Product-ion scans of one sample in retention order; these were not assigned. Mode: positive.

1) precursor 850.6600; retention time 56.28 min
<mz>709.641 184.028 790.670 577.575 791.719 651.569 551.582 792.695 782.748 710.430</mz>
<I>100 46 11 10 9 9 6 3 3 3</I>

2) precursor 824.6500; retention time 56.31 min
<mz>683.622 184.009 765.622 764.646 551.518 639.571 625.559</mz>
<I>100 28 10 10 3 3 2</I>

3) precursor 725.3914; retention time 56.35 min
<mz>351.341 364.262 708.417 365.263 707.722 333.331 666.507 339.976 362.281 361.259</mz>
<I>100 57 50 49 29 28 25 19 18 14</I>

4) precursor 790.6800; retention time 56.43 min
<mz>184.016 605.556 185.015 772.740 649.545</mz>
<I>100 36 13 8 4</I>

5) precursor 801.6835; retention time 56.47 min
<mz>184.026 784.712 184.995 661.643 759.572 640.656 603.572 617.669</mz>
<I>100 16 12 8 6 5 3 3</I>

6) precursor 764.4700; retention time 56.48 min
<mz>184.072 185.076 186.076 640.595 95.085 322.012</mz>
<I>100 19 11 3 2 2</I>

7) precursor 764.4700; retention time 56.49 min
<mz>408.419 184.004 623.518 390.395 747.449 407.425 184.987 321.989 640.692 389.401</mz>
<I>100 84 44 37 36 35 22 21 20 15</I>

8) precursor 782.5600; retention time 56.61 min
<mz>723.539 184.025 420.339 599.554 641.642 602.648 392.289 764.627 601.659 363.286</mz>
<I>100 30 20 17 15 11 10 6 5 5</I>

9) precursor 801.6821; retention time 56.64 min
<mz>184.033 783.703 660.641 184.984</mz>
<I>100 18 11 4</I>

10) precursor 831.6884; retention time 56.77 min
<mz>183.996 813.709 669.691 705.540 668.665 185.079 773.649 772.635 788.696</mz>
<I>100 33 32 5 5 4 4 3 3</I>

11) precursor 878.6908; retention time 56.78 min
<mz>184.006 737.681 761.501 579.633 577.613 747.594 605.675 592.466 184.998 695.664</mz>
<I>100 18 6 6 4 4 4 4 3 2</I>

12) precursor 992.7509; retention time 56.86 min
<mz>668.700 830.641 974.840 856.718 975.783 650.773 812.725 983.643 905.634 723.620</mz>
<I>100 33 12 7 7 3 3 3 3 2</I>

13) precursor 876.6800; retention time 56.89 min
<mz>184.024 577.544 735.646 603.576 817.606 740.688 859.738 691.696 605.680 745.655</mz>
<I>100 26 13 9 7 6 4 3 3 2</I>

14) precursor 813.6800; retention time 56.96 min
<mz>184.016 632.654 628.560 633.653 795.708 650.655 631.658 651.668 753.611 649.649</mz>
<I>100 48 31 27 24 22 19 16 11 9</I>

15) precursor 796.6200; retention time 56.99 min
<mz>184.015 737.567 655.598 616.623 634.642 523.468 736.606 184.972 778.643 420.331</mz>
<I>100 58 53 17 7 7 6 5 4 4</I>

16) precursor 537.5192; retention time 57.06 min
<mz>281.193 520.045 537.514 225.179 297.232 263.242 155.095 504.108 141.086 169.100</mz>
<I>100 82 45 36 26 26 20 19 18 16</I>

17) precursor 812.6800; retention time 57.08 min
<mz>632.685 631.703 650.689 649.703 627.604 630.685 634.691 648.685 633.674 753.620</mz>
<I>100 52 47 23 19 16 10 7 6 5</I>

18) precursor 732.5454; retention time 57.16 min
<mz>184.053 420.329 591.584 714.579 393.291 364.256 392.285 394.289 313.241</mz>
<I>100 14 10 6 5 4 3 3 2</I>

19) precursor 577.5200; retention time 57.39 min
<mz>265.224 239.184 321.268 247.222 503.510 559.588 237.227 569.104 135.058 521.441</mz>
<I>100 58 35 23 20 14 10 10 8 8</I>

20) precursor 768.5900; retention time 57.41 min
<mz>627.555 184.007 709.529 725.524 628.465</mz>
<I>100 28 15 2 2</I>

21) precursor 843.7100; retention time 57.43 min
<mz>184.024 825.739 185.004 824.785 186.005 505.208 459.337 784.684 658.640 718.663</mz>
<I>100 31 23 11 6 6 4 4 3 2</I>

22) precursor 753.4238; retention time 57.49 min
<mz>379.351 736.403 361.334 392.289 339.974 393.290 735.714 362.236 709.599 734.694</mz>
<I>100 36 34 17 17 13 11 4 3 3</I>

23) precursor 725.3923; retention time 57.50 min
<mz>351.335 708.360 364.252 365.249 666.586 707.516 333.331 339.981 362.263 361.245</mz>
<I>100 58 49 43 28 24 24 17 17 11</I>

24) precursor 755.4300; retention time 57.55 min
<mz>379.361 381.393 738.479 380.323 361.345 363.431 737.668 339.982 696.604 342.060</mz>
<I>100 91 79 62 32 28 24 18 17 17</I>

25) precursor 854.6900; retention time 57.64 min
<mz>184.018 713.675 795.631 854.696 655.650 794.633 185.058 836.626 796.597 837.528</mz>
<I>100 38 11 10 9 9 7 5 4 2</I>

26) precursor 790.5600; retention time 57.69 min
<mz>605.587 184.027 649.549 185.005 772.757 747.634 731.543</mz>
<I>100 62 12 10 2 2 2</I>

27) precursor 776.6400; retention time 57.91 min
<mz>184.021 392.283 591.576 385.287 390.276 185.020 758.684 635.599 387.296 577.542</mz>
<I>100 42 19 15 10 8 8 8 5 5</I>

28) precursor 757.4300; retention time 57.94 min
<mz>740.240 381.407 697.530 698.521 380.392 184.053 363.375 379.366 603.649 362.401</mz>
<I>100 89 57 49 48 32 26 25 20 16</I>

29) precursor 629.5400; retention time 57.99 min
<mz>341.292 342.288 343.279 345.264 264.239 612.661 271.296 611.541 289.220 267.234</mz>
<I>100 42 26 25 18 13 10 10 7 5</I>

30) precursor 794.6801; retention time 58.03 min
<mz>264.267 184.072 252.266 282.278 737.909 112.886 694.523 128.138 658.832 414.688</mz>
<I>100 49 11 8 7 6 6 5 5 5</I>

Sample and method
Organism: Homo sapiens
Instrument: LTQ Orbitrap Velos
Preparation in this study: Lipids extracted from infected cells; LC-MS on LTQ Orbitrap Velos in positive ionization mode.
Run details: strain: 2B4; method: lipidomics, positive ionization, LTQ Orbitrap Velos; dose: MOI 5; material: cells; treatment: icSARS-CoV delta ORF6 mutant infection; time: 36 h post-infection
Data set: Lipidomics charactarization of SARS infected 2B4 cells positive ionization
